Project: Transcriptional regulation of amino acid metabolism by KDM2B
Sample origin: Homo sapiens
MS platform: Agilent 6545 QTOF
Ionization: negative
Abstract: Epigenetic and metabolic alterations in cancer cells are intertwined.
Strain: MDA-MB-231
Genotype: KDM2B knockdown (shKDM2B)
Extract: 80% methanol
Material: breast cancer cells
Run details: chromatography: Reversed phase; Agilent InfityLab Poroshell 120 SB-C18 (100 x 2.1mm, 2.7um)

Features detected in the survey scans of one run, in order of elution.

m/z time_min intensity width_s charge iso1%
503.1074 1.70 1.6e5 4 - -
126.9967 1.70 1.4e5 6 - -
286.0539 1.70 8.0e4 4 - -
485.0224 1.70 6.1e4 6 - -
720.0601 1.72 3.5e5 3 1 23
396.0451 1.72 3.3e5 5 - -
730.0906 1.72 2.5e5 4 - -
760.0776 1.72 1.9e5 6 1 25
835.0540 1.72 1.6e5 5 - -
164.0375 1.72 1.5e5 7 - -
440.0718 1.72 1.5e5 5 - -
576.0302 1.72 1.4e5 4 - -
584.0456 1.72 1.3e5 6 2 51
363.0982 1.72 1.3e5 3 - -
814.0773 1.72 1.3e5 8 - -
377.1136 1.72 1.1e5 3 - -
659.1247 1.72 7.4e4 3 - -
410.1239 1.72 7.3e4 3 - -
263.0702 1.72 6.9e4 3 - -
102.0182 1.72 5.2e4 27 - -
115.0193 1.73 3.5e5 6 - -
189.0204 1.73 2.4e5 21 - -
628.0568 1.73 1.9e5 10 - -
172.0287 1.73 1.4e5 6 - -
190.0394 1.73 1.2e5 6 - -
314.1007 1.73 1.1e5 11 - -
448.0178 1.73 9.3e4 4 - -
313.0514 1.73 8.2e4 3 - -
208.9826 1.74 3.0e5 5 - -
269.0253 1.74 2.0e5 4 - -
244.0506 1.74 9.7e4 3 - -
98.9543 1.74 8.3e4 19 - -
474.1041 1.74 7.2e4 3 - -
445.9730 1.74 6.0e4 3 - -
498.1034 1.75 4.0e5 3 1 17
129.0180 1.75 3.9e5 6 - -
542.0670 1.75 2.6e5 4 1 12
338.9884 1.75 1.6e5 12 - -
224.9988 1.75 1.4e5 5 - -
564.0491 1.75 9.1e4 3 - -
470.9816 1.75 6.1e4 6 - -
499.9755 1.75 4.9e4 11 - -
266.9416 1.75 4.5e4 4 - -
256.0938 1.76 2.5e5 5 1 11
359.0483 1.76 1.6e5 3 - -
854.1293 1.76 1.6e5 3 1 26
325.0151 1.76 1.1e5 3 - -
85.0279 1.76 6.7e4 7 - -
289.0370 1.77 3.6e5 4 - -
173.0081 1.77 2.5e5 4 - -
216.0190 1.77 2.4e5 6 - -
368.9628 1.77 2.2e5 5 - -
287.9945 1.77 1.5e5 4 - -
293.0321 1.77 1.2e5 4 - -
291.0528 1.77 9.4e4 3 - -
572.0804 1.77 7.7e4 4 - -
137.0231 1.77 7.5e4 17 - -
413.0802 1.77 7.3e4 4 - -
381.0299 1.77 7.0e4 4 - -
348.9762 1.77 6.8e4 6 - -
617.0040 1.77 6.2e4 4 - -
286.9337 1.77 6.2e4 4 - -
884.0677 1.77 6.1e4 4 - -
421.0031 1.77 5.7e4 4 - -
641.0198 1.77 5.1e4 3 - -
280.9885 1.78 3.7e5 5 1 8
448.9923 1.78 1.5e5 4 1 17
275.0219 1.78 1.5e5 5 - -
203.0483 1.78 1.3e5 3 - -
719.9994 1.78 1.2e5 4 - -
408.0111 1.78 1.2e5 5 - -
306.9365 1.78 1.1e5 5 - -
390.9443 1.78 1.0e5 5 - -
619.0368 1.78 9.9e4 3 - -
524.9888 1.78 7.3e4 4 - -
228.0638 1.78 6.6e4 10 - -
330.9160 1.78 6.4e4 6 - -
264.9519 1.78 5.7e4 4 - -
503.0061 1.78 5.3e4 3 - -
332.9609 1.80 1.5e5 6 - -
328.9187 1.80 1.2e5 6 - -
261.0229 1.80 9.1e4 5 - -
308.9339 1.80 7.7e4 6 - -
263.0213 1.80 5.1e4 5 - -
424.9774 1.81 7.6e4 13 - -
463.9993 1.81 6.6e4 8 - -
234.8941 1.81 6.6e4 9 - -
625.9472 1.81 5.2e4 11 - -
549.9520 1.81 4.3e4 10 - -
289.0673 1.82 2.8e5 4 - -
132.9450 1.82 2.0e5 9 - -
243.0619 1.82 1.9e5 5 - -
434.1346 1.82 1.1e5 4 1 19
144.0337 1.82 6.4e4 11 - -
585.9288 1.82 5.4e4 11 - -
154.9269 1.83 4.2e5 11 - -
204.0424 1.83 3.5e5 4 - -
142.9950 1.83 3.2e5 11 - -
302.0992 1.83 2.2e5 5 - -
150.0548 1.83 1.5e5 4 - -
660.1557 1.83 1.3e5 4 1 23
206.0396 1.83 1.2e5 4 - -
198.9169 1.83 9.7e4 12 - -
682.1394 1.83 8.3e4 5 1 35
231.0982 1.83 6.2e4 3 - -
295.0700 1.83 5.9e4 7 - -
162.8379 1.83 4.8e4 8 - -
368.0786 1.83 4.6e4 3 - -
164.9560 1.84 2.7e5 10 - -
180.9721 1.84 1.1e5 8 - -
152.8824 1.84 7.6e4 6 - -
150.8855 1.84 6.7e4 9 - -
170.9431 1.84 5.9e4 7 - -
554.1242 1.86 7.8e4 6 - -
131.0336 1.86 7.6e4 28 - -
154.0608 1.86 7.1e4 4 - -
610.0715 1.86 4.8e4 5 - -
160.8407 1.86 4.7e4 18 - -
526.0889 1.87 4.2e5 6 1 19
500.1185 1.87 3.1e5 5 1 20
566.1078 1.87 2.6e5 6 1 20
548.0710 1.87 2.0e5 5 1 22
558.0984 1.87 1.1e5 5 1 18
588.0893 1.87 9.8e4 5 - -
937.2686 1.87 7.5e4 5 1 46
646.0739 1.87 6.0e4 5 - -
506.1038 1.87 4.7e4 6 - -
348.0466 1.88 2.1e5 5 1 17
358.0762 1.88 1.8e5 5 1 15
504.1074 1.88 1.2e5 5 - -
326.0914 1.88 9.9e4 7 - -
310.0534 1.89 4.3e5 5 - -
200.0556 1.89 1.5e5 6 - -
346.0300 1.89 1.3e5 4 - -
115.0386 1.89 6.6e4 7 - -
410.0469 1.89 5.0e4 6 - -
270.0050 1.89 4.3e4 4 - -
240.0485 1.90 1.2e5 8 - -
243.9521 1.90 1.1e5 3 - -
288.1199 1.90 5.3e4 7 - -
441.1131 1.91 3.0e5 4 - -
204.0325 1.91 2.5e5 5 - -
186.9964 1.91 2.2e5 7 - -
197.0250 1.91 1.7e5 7 - -
619.1540 1.91 1.4e5 4 - -
657.0135 1.91 1.4e5 6 - -
388.0657 1.91 1.2e5 6 - -
342.0441 1.91 1.2e5 4 - -
421.1036 1.91 1.1e5 4 - -
755.0756 1.91 8.5e4 8 1 24
244.1297 1.91 7.9e4 3 - -
641.1352 1.91 7.9e4 4 - -
554.0189 1.91 6.4e4 6 - -
211.9957 1.91 5.9e4 7 - -
327.9600 1.93 1.5e5 6 - -
419.1305 1.93 1.3e5 4 - -
242.0278 1.93 1.1e5 5 - -
377.0363 1.93 1.0e5 6 - -
190.0170 1.93 8.2e4 13 - -
593.0420 1.93 7.6e4 5 - -
163.0045 1.93 6.1e4 10 - -
678.9946 1.93 5.8e4 7 - -
592.1368 1.93 5.1e4 4 - -
680.1115 1.93 5.1e4 5 - -
446.0594 1.93 5.0e4 4 - -
288.8766 1.94 3.1e5 7 - -
295.0339 1.94 2.9e5 5 - -
126.0187 1.94 2.3e5 5 - -
399.0186 1.94 1.6e5 5 - -
567.9149 1.94 1.5e5 21 1 26
581.1089 1.94 1.4e5 4 1 37
231.0300 1.94 1.4e5 5 - -
588.0749 1.94 7.6e4 9 1 38
218.0662 1.94 7.3e4 4 - -
308.0989 1.94 6.8e4 6 - -
124.0061 1.94 6.4e4 6 - -
82.0282 1.94 5.8e4 5 - -
241.0102 1.94 4.5e4 9 - -
176.0361 1.95 2.4e5 13 - -
112.0390 1.95 8.5e4 45 - -
457.1013 1.95 5.9e4 4 - -
227.9599 1.95 5.4e4 5 - -
341.0300 1.95 5.1e4 5 - -
263.0704 1.95 5.0e4 4 - -
238.0385 1.95 4.4e4 5 - -
337.0186 1.96 3.4e5 7 - -
347.0472 1.96 2.2e5 7 - -
133.0494 1.96 1.6e5 4 - -
137.0341 1.96 1.3e5 3 - -
213.0122 1.96 1.1e5 5 - -
201.9668 1.96 1.0e5 7 - -
488.0436 1.96 7.0e4 5 - -
201.8012 1.96 4.8e4 7 - -
290.8739 1.97 2.7e5 7 - -
482.9619 1.97 2.2e5 93 - -
199.8043 1.97 2.2e5 7 - -
339.0149 1.97 1.2e5 5 - -
595.0948 1.97 7.3e4 6 - -
394.9768 1.97 5.7e4 4 - -
460.0436 1.97 4.3e4 7 - -
195.8100 1.98 3.6e5 7 - -
85.0280 1.98 1.5e5 5 - -
466.0511 1.98 1.1e5 8 - -
311.0865 1.98 1.1e5 3 - -
292.8710 1.98 9.9e4 7 - -
522.9504 1.98 6.7e4 5 - -
520.0647 1.98 5.8e4 7 - -
542.0464 1.98 5.8e4 4 - -
162.8378 1.98 4.8e4 5 - -
209.0033 1.98 4.6e4 8 - -
116.0339 1.99 2.1e5 18 - -
258.1822 1.99 1.8e5 4 1 14
264.0102 1.99 1.6e5 6 - -
243.9523 1.99 9.9e4 3 - -
253.9811 1.99 9.5e4 5 - -
245.9491 1.99 9.3e4 3 - -
144.0337 1.99 6.3e4 4 - -
294.1586 1.99 5.4e4 3 - -
154.9269 2.00 2.1e5 4 - -
295.0932 2.00 1.4e5 3 - -
218.0196 2.00 8.0e4 4 - -
321.0760 2.00 7.6e4 7 - -
368.1440 2.00 7.2e4 4 - -
346.1613 2.00 4.7e4 2 - -
164.9559 2.01 1.7e5 5 - -
157.0105 2.01 9.8e4 5 - -
285.1064 2.01 9.4e4 3 - -
253.0960 2.01 8.1e4 3 - -
503.9593 2.01 5.9e4 23 - -
180.9720 2.01 5.7e4 5 - -
281.1136 2.01 4.9e4 3 - -
378.0980 2.03 1.4e5 5 1 16
315.0963 2.03 6.2e4 3 - -
82.9704 2.03 4.4e4 34 - -
148.9512 2.04 4.1e5 5 - -
655.1089 2.04 3.9e5 6 1 24
569.5579 2.04 1.1e5 7 2 52
917.2205 2.05 3.8e5 3 2 76
709.1208 2.05 3.6e5 5 1 27
649.0998 2.05 1.4e5 5 1 34
731.1027 2.05 1.1e5 5 1 31
354.0614 2.05 1.0e5 6 - -
346.0559 2.05 8.6e4 4 - -
600.1727 2.05 7.7e4 5 1 30
304.0611 2.05 7.4e4 5 - -
328.0582 2.05 7.4e4 7 - -
627.1400 2.05 5.8e4 4 - -
580.5480 2.05 5.8e4 3 - -
966.2073 2.05 5.8e4 3 2 83
633.6298 2.05 5.5e4 3 - -
875.6351 2.05 5.4e4 4 2 57
622.1361 2.05 4.9e4 5 2 74
585.0235 2.05 4.6e4 4 2 54
320.0919 2.05 4.5e4 3 - -
338.0669 2.06 3.8e5 5 - -
322.0716 2.06 2.1e5 5 - -
928.2106 2.06 1.6e5 3 2 86
864.6429 2.06 1.2e5 4 2 63
102.0546 2.06 8.0e4 5 - -
789.0888 2.06 6.7e4 5 1 18
219.0799 2.06 6.7e4 3 - -
939.2042 2.06 6.1e4 3 2 88
203.1027 2.06 5.6e4 5 - -
558.5673 2.06 5.3e4 5 2 46
256.0432 2.07 4.1e5 6 - -
377.1203 2.07 3.3e5 4 - -
170.0448 2.07 2.4e5 6 - -
286.0334 2.07 1.3e5 5 - -
182.9904 2.07 1.0e5 5 - -
397.0916 2.07 8.9e4 4 - -
292.0481 2.07 8.4e4 5 - -
277.0859 2.07 7.0e4 5 - -
278.0256 2.07 5.1e4 3 - -
144.0653 2.08 3.8e5 6 - -
399.1010 2.08 1.4e5 4 - -
267.9968 2.08 6.1e4 7 - -
360.1417 2.09 7.2e4 5 - -
265.9873 2.09 4.4e4 5 - -
391.1126 2.11 1.3e5 4 1 16
293.0815 2.11 6.8e4 6 - -
196.0604 2.12 4.1e5 4 1 11
319.0786 2.12 3.4e5 4 - -
226.0717 2.12 2.9e5 5 1 15
111.0185 2.12 2.6e5 5 - -
341.0383 2.12 2.6e5 4 - -
357.0549 2.12 2.2e5 5 - -
299.0373 2.12 1.9e5 5 - -
218.0394 2.12 1.7e5 4 - -
212.0556 2.12 1.6e5 4 - -
300.0256 2.12 1.5e5 5 - -
346.1259 2.12 1.4e5 4 - -
150.0548 2.12 1.4e5 4 - -
278.0431 2.12 1.2e5 4 - -
359.0728 2.12 1.2e5 4 - -
311.0501 2.12 1.1e5 5 - -
372.1051 2.12 1.0e5 4 - -
452.0990 2.12 9.8e4 4 - -
333.0935 2.12 8.2e4 4 - -
228.0872 2.12 8.0e4 3 - -
586.1778 2.12 7.8e4 4 - -
451.1099 2.12 7.7e4 4 - -
230.0663 2.12 6.4e4 4 - -
542.2138 2.12 5.2e4 3 - -
200.0557 2.12 4.6e4 4 - -
460.0843 2.12 4.5e4 3 - -
441.0806 2.13 1.1e5 4 - -
316.0411 2.13 1.1e5 6 1 15
265.0497 2.13 9.7e4 5 - -
264.0276 2.13 7.9e4 5 - -
253.9988 2.13 7.5e4 5 - -
327.0643 2.13 6.6e4 4 - -
379.9913 2.13 6.1e4 4 - -
269.0587 2.13 5.9e4 4 - -
110.0234 2.14 9.3e4 6 - -
131.0335 2.14 8.6e4 20 - -
457.1011 2.14 8.1e4 5 1 26
245.0776 2.14 7.9e4 5 - -
187.1079 2.15 9.5e4 4 - -
418.0407 2.15 7.8e4 5 - -
440.0222 2.15 4.6e4 5 - -
330.0354 2.16 4.0e5 4 1 10
247.0390 2.16 1.4e5 5 - -
326.0484 2.16 7.4e4 5 - -
251.0705 2.16 7.2e4 4 - -
400.0027 2.16 6.8e4 5 - -
352.0170 2.16 4.7e4 4 - -
174.9770 2.18 4.0e5 4 - -
99.0073 2.18 2.8e5 5 - -
185.0059 2.18 2.5e5 5 - -
257.0274 2.18 8.4e4 4 - -
236.9778 2.18 7.6e4 4 - -
214.9958 2.18 4.9e4 4 - -
378.0962 2.20 1.9e5 9 1 15
277.8606 2.20 5.7e4 4 - -
279.8579 2.20 5.0e4 3 - -
245.1140 2.21 4.2e5 5 1 12
288.1198 2.21 7.7e4 5 - -
343.1224 2.21 6.4e4 6 - -
159.0096 2.23 4.2e5 141 - -
261.0278 2.23 1.8e5 5 - -
584.1399 2.23 1.4e5 10 1 22
174.0082 2.23 5.3e4 7 - -
94.9235 2.23 3.5e5 34 - -
246.0166 2.23 3.0e5 5 - -
144.0289 2.23 1.1e5 2 - -
325.0650 2.23 6.4e4 5 1 12
180.9720 2.25 7.7e4 26 - -
201.8014 2.25 7.0e4 7 - -
231.1346 2.26 9.8e4 4 1 12
206.0473 2.26 4.8e4 48 - -
142.9950 2.27 2.5e5 49 - -
178.0167 2.27 9.4e4 8 - -
198.9356 2.28 6.0e4 10 - -
189.0204 2.29 1.5e5 61 - -
342.0743 2.31 3.9e5 3 1 12
132.9450 2.31 1.4e5 56 - -
217.1186 2.31 9.6e4 5 - -
418.0710 2.31 5.3e4 4 1 12
386.0956 2.32 3.7e5 5 2 35
336.0873 2.32 1.8e5 7 1 11
795.1793 2.32 1.4e5 5 1 30
356.0683 2.32 4.9e4 4 - -
161.0252 2.33 1.6e5 3 - -
229.0823 2.33 9.1e4 5 1 13
258.1458 2.34 4.1e5 4 1 11
257.0780 2.34 3.6e5 4 - -
198.0736 2.34 2.5e5 6 1 8
513.0977 2.34 1.7e5 5 1 22
166.0266 2.34 8.5e4 4 - -
294.1229 2.34 4.5e4 4 - -
160.0969 2.34 4.4e4 2 - -
234.0784 2.34 4.4e4 3 - -
190.0008 2.35 1.3e5 12 - -
276.0170 2.35 5.9e4 6 1 10
198.9172 2.35 5.4e4 3 - -
248.0234 2.35 4.9e4 18 - -
260.0454 2.36 4.6e4 6 - -
231.0982 2.37 1.6e5 5 1 11
205.0515 2.37 7.2e4 57 - -
309.1093 2.38 3.1e5 4 1 14
190.0170 2.38 1.4e5 4 - -
219.0800 2.40 5.0e4 3 - -
441.0737 2.41 1.6e5 4 - -
451.1023 2.41 1.5e5 4 1 18
129.0180 2.41 9.5e4 4 - -
481.0918 2.41 7.0e4 4 1 15
443.0704 2.41 5.1e4 4 1 16
321.0489 2.43 1.5e5 4 - -
198.9356 2.43 6.5e4 5 - -
399.1090 2.43 4.5e4 5 1 17
201.8014 2.43 4.3e4 4 - -
195.8100 2.44 3.5e5 4 1 2
131.0336 2.45 5.6e4 3 - -
162.9853 2.47 7.3e4 17 - -
292.0432 2.47 5.0e4 6 - -
188.0449 2.48 8.9e4 6 - -
174.0444 2.48 8.2e4 32 - -
190.9975 2.50 2.3e5 10 - -
144.0338 2.50 1.0e5 35 - -
173.0447 2.50 7.6e4 3 - -
